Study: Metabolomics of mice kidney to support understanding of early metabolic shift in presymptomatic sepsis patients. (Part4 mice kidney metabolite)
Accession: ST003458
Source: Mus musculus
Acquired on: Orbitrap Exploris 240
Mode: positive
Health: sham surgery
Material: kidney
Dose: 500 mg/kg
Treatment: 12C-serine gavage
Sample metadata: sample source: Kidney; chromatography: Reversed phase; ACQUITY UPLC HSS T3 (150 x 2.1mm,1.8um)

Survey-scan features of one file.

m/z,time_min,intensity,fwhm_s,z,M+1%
678.357,6.89,7.8e5,5,-,-
781.212,6.89,7.6e5,3,-,-
788.302,6.89,7.0e5,3,-,-
703.391,6.89,6.9e5,5,-,-
359.229,6.89,6.7e5,4,-,-
819.442,6.89,6.6e5,3,-,-
678.757,6.89,6.6e5,4,-,-
373.245,6.89,6.5e5,5,-,-
788.589,6.89,6.4e5,3,-,-
763.638,6.89,6.3e5,3,-,-
809.084,6.89,6.2e5,3,3,138
788.447,6.89,6.1e5,3,-,-
625.092,6.89,5.8e5,3,-,-
812.947,6.89,5.3e5,2,-,-
781.656,6.89,4.7e5,3,-,-
689.892,6.89,4.7e5,3,-,-
678.156,6.89,4.5e5,3,-,-
764.036,6.89,4.3e5,5,-,-
782.421,6.89,4.2e5,5,-,-
716.377,6.89,3.8e5,3,-,-
582.995,6.89,3.7e5,3,3,79
879.482,6.89,3.4e5,5,-,-
853.440,6.89,2.5e5,7,-,-
267.132,6.90,1.7e6,3,-,-
200.128,6.90,1.3e6,3,-,-
762.943,6.90,1.1e6,3,2,105
316.223,6.90,8.7e5,5,-,-
590.631,6.90,8.3e5,3,3,124
332.218,6.90,5.6e5,4,-,-
847.442,6.90,5.1e5,6,1,72
389.219,6.90,4.9e5,5,-,-
563.317,6.90,4.5e5,3,-,-
690.015,6.90,4.2e5,3,-,-
795.440,6.90,4.2e5,5,-,-
703.589,6.90,2.9e5,4,-,-
211.133,6.90,2.2e5,5,-,-
530.355,6.92,1.7e6,3,-,-
624.551,6.92,1.4e6,3,-,-
331.163,6.92,1.0e6,3,-,-
456.282,6.92,6.7e5,3,-,-
753.908,6.92,6.2e5,5,2,81
780.689,6.92,5.9e5,3,-,-
415.304,6.92,5.5e5,3,-,-
780.939,6.92,4.6e5,4,-,-
819.830,6.92,3.7e5,3,-,-
650.350,6.93,1.8e6,2,-,-
489.365,6.93,1.7e6,3,-,-
628.367,6.93,1.7e6,3,-,-
783.711,6.93,1.5e6,3,2,70
578.377,6.93,1.4e6,3,-,-
783.461,6.93,9.4e5,3,2,143
686.722,6.93,8.4e5,3,3,88
624.350,6.93,8.1e5,3,-,-
468.743,6.93,7.4e5,3,-,-
636.694,6.93,7.4e5,3,3,88
635.398,6.93,6.8e5,3,-,-
627.171,6.93,6.4e5,3,-,-
589.068,6.93,6.0e5,3,-,-
792.083,6.93,5.6e5,4,3,110
72.081,6.93,4.2e5,3,-,-
874.467,6.93,4.1e5,6,-,-
890.103,6.93,3.8e5,3,-,-
627.574,6.93,3.8e5,3,-,-
858.948,6.93,3.5e5,4,-,-
374.229,6.93,3.3e5,5,-,-
330.239,6.93,1.8e5,3,-,-
831.461,6.94,1.1e6,2,3,140
740.412,6.94,9.7e5,3,3,143
753.656,6.94,7.4e5,3,2,67
619.328,6.94,6.4e5,3,-,-
407.229,6.94,6.1e5,4,-,-
734.660,6.94,5.2e5,3,-,-
768.451,6.94,4.8e5,3,-,-
802.924,6.94,4.8e5,5,-,-
474.745,6.94,4.5e5,3,-,-
589.319,6.94,4.2e5,3,-,-
694.743,6.94,3.7e5,3,-,-
717.400,6.94,2.7e5,3,-,-
813.419,6.94,2.3e5,5,-,-
276.181,6.95,1.1e6,3,-,-
662.857,6.95,1.1e6,3,2,71
343.165,6.95,8.7e5,3,-,-
435.260,6.95,8.1e5,3,-,-
498.804,6.95,5.3e5,5,2,45
379.249,6.95,4.6e5,3,-,-
819.427,6.95,3.8e5,4,-,-
360.213,6.95,3.7e5,3,-,-
109.101,6.95,3.6e5,10,-,-
770.453,6.95,3.5e5,3,-,-
777.937,6.95,2.9e5,3,-,-
934.515,6.95,2.7e5,3,-,-
741.752,6.95,1.9e5,3,-,-
770.926,6.96,7.2e5,3,-,-
841.430,6.96,4.8e5,3,-,-
789.426,6.96,4.1e5,5,-,-
294.179,6.96,3.9e5,3,-,-
673.177,6.97,1.1e6,3,-,-
435.208,6.97,7.1e5,3,1,45
673.377,6.97,7.0e5,3,-,-
380.218,6.97,6.9e5,3,-,-
